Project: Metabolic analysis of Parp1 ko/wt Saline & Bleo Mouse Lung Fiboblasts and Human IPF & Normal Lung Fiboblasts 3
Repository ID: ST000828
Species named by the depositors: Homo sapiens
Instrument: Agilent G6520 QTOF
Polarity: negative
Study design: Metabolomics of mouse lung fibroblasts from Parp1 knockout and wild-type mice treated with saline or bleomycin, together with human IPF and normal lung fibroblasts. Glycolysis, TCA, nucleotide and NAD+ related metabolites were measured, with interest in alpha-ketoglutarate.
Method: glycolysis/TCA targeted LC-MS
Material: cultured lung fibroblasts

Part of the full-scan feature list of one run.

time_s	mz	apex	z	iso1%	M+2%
130	270.204	5.8e2	-	-	-
131	876.608	1.3e3	-	-	-
131	485.275	1.2e3	-	-	-
131	377.279	8.5e2	-	-	-
131	800.551	7.7e2	-	-	-
131	166.043	7.5e2	-	-	-
131	770.530	6.5e2	-	-	-
131	733.544	6.1e2	-	-	-
131	775.569	6.0e2	-	-	-
132	540.360	1.7e3	-	-	-
132	864.577	1.5e3	1	56	-
132	768.526	1.5e3	-	-	-
132	447.192	1.4e3	-	-	-
132	788.548	1.3e3	-	-	-
132	878.624	1.3e3	-	-	-
132	297.048	1.2e3	-	-	-
132	116.970	1.1e3	-	-	-
132	368.213	7.6e2	-	-	-
132	800.539	7.1e2	-	-	-
132	740.527	6.5e2	-	-	-
133	764.557	1.8e3	1	46	-
133	453.294	1.6e3	-	-	-
133	602.343	1.6e3	-	-	-
133	680.575	1.5e3	-	-	-
133	240.061	1.4e3	-	-	-
133	777.579	1.3e3	-	-	-
133	738.536	1.1e3	-	-	-
133	393.267	1.0e3	-	-	-
133	578.321	9.5e2	-	-	-
133	564.364	9.3e2	-	-	-
133	715.575	8.2e2	-	-	-
133	166.039	7.8e2	-	-	-
133	568.371	7.5e2	-	-	-
133	789.562	7.3e2	-	-	-
133	583.376	6.6e2	-	-	-
133	807.602	6.4e2	-	-	-
133	747.556	6.3e2	-	-	-
134	464.309	1.4e3	-	-	-
134	312.290	1.4e3	-	-	-
134	375.308	1.0e3	-	-	-
134	279.229	9.9e2	-	-	-
134	154.058	9.3e2	-	-	-
134	221.066	9.0e2	-	-	-
134	750.541	8.0e2	1	59	-
134	894.622	6.5e2	-	-	-
134	812.554	6.0e2	-	-	-
134	754.538	6.0e2	-	-	-
135	829.576	1.4e3	-	-	-
135	219.174	1.3e3	-	-	-
135	451.318	9.9e2	-	-	-
135	329.246	9.7e2	-	-	-
135	541.362	9.7e2	-	-	-
135	581.359	9.3e2	-	-	-
135	377.274	9.3e2	-	-	-
135	403.335	9.1e2	-	-	-
135	343.317	9.1e2	-	-	-
135	425.293	8.7e2	-	-	-
135	678.587	7.1e2	-	-	-
135	538.346	6.8e2	-	-	-
135	337.326	6.4e2	-	-	-
135	423.282	6.3e2	-	-	-
136	309.220	1.3e3	-	-	-
136	839.572	1.1e3	-	-	-
136	528.291	1.0e3	1	52	-
136	781.566	7.3e2	-	-	-
136	532.299	6.9e2	-	-	-
136	286.224	6.1e2	-	-	-
136	871.670	6.0e2	-	-	-
137	423.139	1.4e3	-	-	-
137	646.611	8.9e2	-	-	-
137	567.376	8.7e2	-	-	-
137	765.544	8.2e2	-	-	-
137	388.279	8.1e2	-	-	-
137	892.602	7.9e2	-	-	-
137	644.593	7.5e2	-	-	-
137	714.559	6.8e2	-	-	-
137	199.168	6.6e2	-	-	-
137	1080.013	6.6e2	-	-	-
137	466.328	6.3e2	-	-	-
137	879.623	6.3e2	-	-	-
137	656.566	6.3e2	-	-	-
137	599.515	5.9e2	-	-	-
137	300.180	5.9e2	-	-	-
137	263.091	5.8e2	-	-	-
138	125.037	9.0e2	-	-	-
138	365.248	7.8e2	-	-	-
138	451.173	7.1e2	-	-	-
138	313.287	6.2e2	-	-	-
138	774.561	5.8e2	-	-	-
139	253.216	1.7e3	-	-	-
139	391.261	1.0e3	-	-	-
139	476.068	8.1e2	-	-	-
139	555.346	7.5e2	-	-	-
139	725.532	6.4e2	-	-	-
140	544.332	8.6e2	-	-	-
140	727.550	7.0e2	-	-	-
140	208.071	6.5e2	-	-	-
140	600.509	6.4e2	-	-	-
141	143.108	1.1e3	-	-	-
141	279.232	1.1e3	-	-	-
141	261.062	1.1e3	-	-	-
141	150.936	7.9e2	-	-	-
141	219.041	6.7e2	-	-	-
141	538.352	6.6e2	-	-	-
141	856.615	6.2e2	-	-	-
142	462.286	1.7e3	-	-	-
142	492.041	1.1e3	-	-	-
142	92.928	8.5e2	-	-	-
142	224.029	8.4e2	-	-	-
142	235.176	7.7e2	-	-	-
142	399.310	7.7e2	-	-	-
142	386.815	7.1e2	-	-	-
142	492.335	6.2e2	-	-	-
142	595.518	6.1e2	-	-	-
142	423.276	6.0e2	-	-	-
143	85.029	1.6e3	-	-	-
143	242.081	9.2e2	-	-	-
143	223.179	8.7e2	-	-	-
143	876.603	8.3e2	-	-	-
143	152.933	7.9e2	-	-	-
144	125.041	9.5e2	-	-	-
144	309.224	9.1e2	-	-	-
144	675.522	7.2e2	-	-	-
144	418.320	6.4e2	-	-	-
144	486.280	6.0e2	-	-	-
145	567.382	1.2e3	-	-	-
145	551.522	1.0e3	-	-	-
145	180.062	8.3e2	-	-	-
145	365.243	7.8e2	-	-	-
145	304.237	7.1e2	-	-	-
145	361.255	6.7e2	-	-	-
145	595.508	5.9e2	-	-	-
146	221.064	1.0e3	-	-	-
146	293.056	9.3e2	-	-	-
146	240.162	8.6e2	-	-	-
146	316.115	7.4e2	-	-	-
146	156.989	6.8e2	-	-	-
146	176.045	6.8e2	-	-	-
146	95.012	6.5e2	-	-	-
147	134.047	1.1e3	-	-	-
147	340.993	6.5e2	-	-	-
147	388.815	5.9e2	-	-	-
147	538.508	5.9e2	-	-	-
147	292.071	5.9e2	-	-	-
148	116.972	1.3e3	-	-	-
148	149.008	1.1e3	-	-	-
148	351.214	8.4e2	-	-	-
148	347.008	7.7e2	-	-	-
148	174.991	7.5e2	-	-	-
148	708.643	6.7e2	-	-	-
148	727.546	6.5e2	-	-	-
149	200.077	1.2e3	-	-	-
149	253.094	1.0e3	-	-	-
149	314.081	9.8e2	-	-	-
149	180.058	8.7e2	-	-	-
149	494.040	8.1e2	-	-	-
150	178.087	8.2e2	-	-	-
150	356.105	6.6e2	-	-	-
150	131.038	6.3e2	-	-	-
151	221.154	9.9e2	-	-	-
151	322.964	6.0e2	-	-	-
152	199.170	9.2e2	-	-	-
152	127.050	8.1e2	-	-	-
152	166.043	7.6e2	-	-	-
152	282.248	7.3e2	-	-	-
152	582.956	6.6e2	-	-	-
153	165.977	6.8e2	-	-	-
153	171.100	6.5e2	-	-	-
154	183.005	8.3e2	-	-	-
154	91.024	7.7e2	-	-	-
154	155.064	7.4e2	-	-	-
154	656.572	6.3e2	-	-	-
155	952.020	6.8e2	-	-	-
156	390.823	8.4e2	-	-	-
156	165.978	7.7e2	-	-	-
157	183.070	1.1e3	-	-	-
157	243.177	7.8e2	-	-	-
157	883.000	6.0e2	-	-	-
157	377.279	5.8e2	-	-	-
158	219.040	1.2e3	-	-	-
158	357.929	1.2e3	-	-	-
158	414.254	9.2e2	-	-	-
158	388.825	9.0e2	-	-	-
158	424.788	8.2e2	-	-	-
158	201.040	6.9e2	-	-	-
158	393.273	6.2e2	-	-	-
158	441.276	6.2e2	-	-	-
158	654.556	6.0e2	-	-	-
159	816.542	1.7e3	-	-	-
159	693.971	1.6e3	-	-	-
159	780.565	1.6e3	1	59	64
159	754.540	1.3e3	1	46	-
159	152.932	1.3e3	-	-	-
159	451.316	1.0e3	-	-	-
159	593.977	9.8e2	-	-	-
159	305.245	9.6e2	-	-	-
159	365.244	9.1e2	-	-	-
159	302.067	7.4e2	-	-	-
159	469.945	7.3e2	-	-	-
159	800.540	7.2e2	-	-	-
159	1036.065	6.3e2	-	-	-
159	152.045	5.9e2	-	-	-
159	814.528	5.8e2	-	-	-
160	461.224	1.5e3	-	-	-
160	150.933	1.5e3	-	-	-
160	796.021	1.4e3	-	-	-
160	802.555	1.4e3	-	-	-
160	1007.998	1.3e3	-	-	-
160	211.130	1.3e3	-	-	-
160	978.976	1.3e3	-	-	-
160	603.958	1.1e3	-	-	-
160	1046.007	1.1e3	-	-	-
160	305.116	1.1e3	-	-	-
160	481.964	9.8e2	-	-	-
160	373.104	7.2e2	-	-	-
160	753.536	7.2e2	-	-	-
160	322.189	6.7e2	-	-	-
160	885.983	6.6e2	-	-	-
160	1005.008	6.2e2	-	-	-
160	924.041	6.1e2	-	-	-
160	1015.983	6.1e2	-	-	-
160	822.579	6.0e2	-	-	-
161	388.152	1.3e3	1	42	-
161	845.639	1.3e3	-	-	-
161	884.007	1.1e3	-	-	-
161	532.298	1.1e3	-	-	-
161	403.110	1.0e3	-	-	-
161	687.536	9.0e2	-	-	-
161	840.005	6.5e2	-	-	-
161	506.324	6.3e2	-	-	-
161	199.167	6.0e2	-	-	-
161	503.964	5.8e2	-	-	-
162	602.342	1.7e3	1	39	-
162	866.591	1.5e3	-	-	-
162	211.131	1.4e3	-	-	-
162	116.969	1.4e3	-	-	-
162	264.158	1.4e3	-	-	-
162	999.017	9.7e2	-	-	-
162	709.941	6.9e2	-	-	-
163	183.073	1.5e3	-	-	-
163	840.575	1.5e3	-	-	-
163	759.569	1.5e3	-	-	-
163	351.201	1.4e3	-	-	-
163	853.612	1.1e3	-	-	-
163	538.348	1.1e3	-	-	-
163	528.293	1.1e3	-	-	-
163	564.362	1.1e3	-	-	-
163	171.100	9.9e2	-	-	-
163	117.033	9.3e2	-	-	-
163	838.568	8.0e2	-	-	-
163	843.606	6.8e2	-	-	-
163	803.579	6.0e2	-	-	-
163	614.399	5.9e2	-	-	-
164	516.320	1.7e3	1	45	-
164	816.567	1.6e3	-	-	-
164	125.038	1.3e3	-	-	-
164	828.579	1.0e3	-	-	-
164	842.591	9.4e2	-	-	-
164	781.576	9.0e2	-	-	-
164	821.607	8.7e2	-	-	-
165	296.079	1.7e3	-	-	-
165	150.001	1.3e3	-	-	-
165	741.528	9.3e2	-	-	-
165	480.308	7.4e2	-	-	-
165	240.077	6.8e2	-	-	-
165	871.688	6.5e2	-	-	-
165	867.598	6.4e2	-	-	-
165	107.048	5.9e2	-	-	-
166	297.070	1.7e3	-	-	-
166	332.056	9.6e2	-	-	-
166	130.082	8.8e2	-	-	-
166	471.180	7.7e2	-	-	-
166	1034.990	7.4e2	-	-	-
166	402.115	7.4e2	-	-	-
166	154.947	7.4e2	-	-	-
166	727.547	7.4e2	-	-	-
166	732.508	5.9e2	-	-	-
167	356.101	1.5e3	-	-	-
167	242.085	1.4e3	-	-	-
167	403.116	8.9e2	-	-	-
168	263.091	1.2e3	-	-	-
168	1031.015	9.9e2	-	-	-
168	371.107	9.6e2	-	-	-
168	702.537	7.2e2	-	-	-
169	698.537	1.1e3	-	-	-
169	223.073	7.4e2	-	-	-
169	117.030	6.8e2	-	-	-
169	708.495	6.6e2	-	-	-
170	714.509	1.6e3	1	49	-
170	263.095	1.6e3	-	-	-
170	125.030	7.8e2	-	-	-
170	728.549	7.3e2	-	-	-
170	501.192	7.2e2	-	-	-
171	716.523	1.6e3	1	45	-
171	700.530	1.5e3	-	-	-
171	122.033	7.4e2	-	-	-
171	672.496	6.7e2	-	-	-
172	744.546	1.2e3	1	42	-
172	193.057	9.1e2	-	-	-
172	688.500	8.1e2	1	64	-
172	305.249	6.5e2	-	-	-
174	172.957	1.1e3	-	-	-
174	316.118	7.0e2	-	-	-
175	239.156	6.6e2	-	-	-
176	130.066	1.6e3	-	-	-
176	235.180	1.2e3	-	-	-
176	264.158	1.0e3	-	-	-
176	219.041	9.1e2	-	-	-
176	305.111	7.4e2	-	-	-
177	299.001	6.5e2	-	-	-
178	253.215	1.3e3	-	-	-
178	357.093	7.4e2	-	-	-
178	227.070	7.1e2	-	-	-
179	269.247	7.9e2	-	-	-
179	587.496	7.7e2	-	-	-
179	118.974	6.4e2	-	-	-
179	433.128	5.8e2	-	-	-
180	223.022	1.0e3	-	-	-
180	208.071	9.4e2	-	-	-
180	706.632	7.0e2	-	-	-
180	689.521	6.8e2	-	-	-
180	340.992	6.7e2	-	-	-
180	463.302	6.0e2	-	-	-
181	171.137	1.6e3	-	-	-
181	253.218	1.3e3	-	-	-
181	994.028	8.4e2	-	-	-
181	269.082	7.4e2	-	-	-
182	280.041	8.1e2	-	-	-
182	199.165	7.5e2	-	-	-
182	477.326	7.5e2	-	-	-
183	112.050	9.8e2	-	-	-
183	356.096	9.4e2	-	-	-
183	233.152	8.6e2	-	-	-
183	531.207	6.4e2	-	-	-
183	149.043	6.4e2	-	-	-
183	679.504	6.0e2	-	-	-
183	780.579	5.9e2	-	-	-
184	304.065	6.3e2	-	-	-
184	291.109	6.2e2	-	-	-
184	137.032	5.9e2	-	-	-
185	357.091	1.2e3	-	-	-
185	301.107	9.2e2	-	-	-
185	269.245	8.6e2	-	-	-
185	154.944	7.0e2	-	-	-
185	726.542	6.2e2	-	-	-
186	753.553	7.5e2	1	53	-
186	580.349	7.4e2	-	-	-
186	266.087	7.1e2	-	-	-
186	221.014	6.4e2	-	-	-
186	494.038	5.9e2	-	-	-
187	298.997	7.2e2	-	-	-
187	531.200	6.6e2	-	-	-
187	316.115	6.6e2	-	-	-
187	386.820	5.9e2	-	-	-
188	227.202	1.5e3	-	-	-
188	374.135	7.5e2	-	-	-
189	302.065	1.4e3	-	-	-
189	761.574	8.9e2	-	-	-
189	183.006	8.0e2	-	-	-
189	982.315	6.1e2	-	-	-
190	130.062	1.3e3	-	-	-
190	183.069	8.9e2	-	-	-
190	171.100	7.7e2	-	-	-
190	156.989	7.5e2	-	-	-
190	388.823	6.3e2	-	-	-
191	263.090	1.0e3	-	-	-
191	736.508	1.0e3	-	-	-
191	299.000	9.1e2	-	-	-
191	347.009	8.6e2	-	-	-
191	867.998	6.7e2	-	-	-
191	371.103	6.3e2	-	-	-
191	867.000	6.3e2	-	-	-
192	176.990	8.3e2	-	-	-
192	211.076	7.9e2	-	-	-
192	233.155	7.1e2	-	-	-
192	223.019	7.1e2	-	-	-
192	227.075	6.5e2	-	-	-
193	137.032	9.0e2	-	-	-
193	737.535	7.3e2	-	-	-
193	241.085	7.1e2	-	-	-
193	111.020	6.8e2	-	-	-
193	858.530	5.9e2	-	-	-
194	380.988	7.7e2	-	-	-
194	257.081	6.7e2	-	-	-
194	778.577	6.5e2	-	-	-
194	305.246	6.5e2	-	-	-
194	301.103	6.5e2	-	-	-
195	242.078	1.1e3	-	-	-
195	240.077	8.1e2	-	-	-
195	279.230	7.7e2	-	-	-
196	833.527	1.2e3	1	53	-
196	857.529	1.1e3	-	-	-
196	873.557	9.7e2	-	-	-
196	174.992	8.1e2	-	-	-
196	263.094	7.7e2	-	-	-
197	1007.993	1.1e3	-	-	-
198	831.509	8.2e2	-	-	-
198	225.080	6.6e2	-	-	-
198	859.533	6.3e2	-	-	-
200	455.175	1.6e3	-	-	-
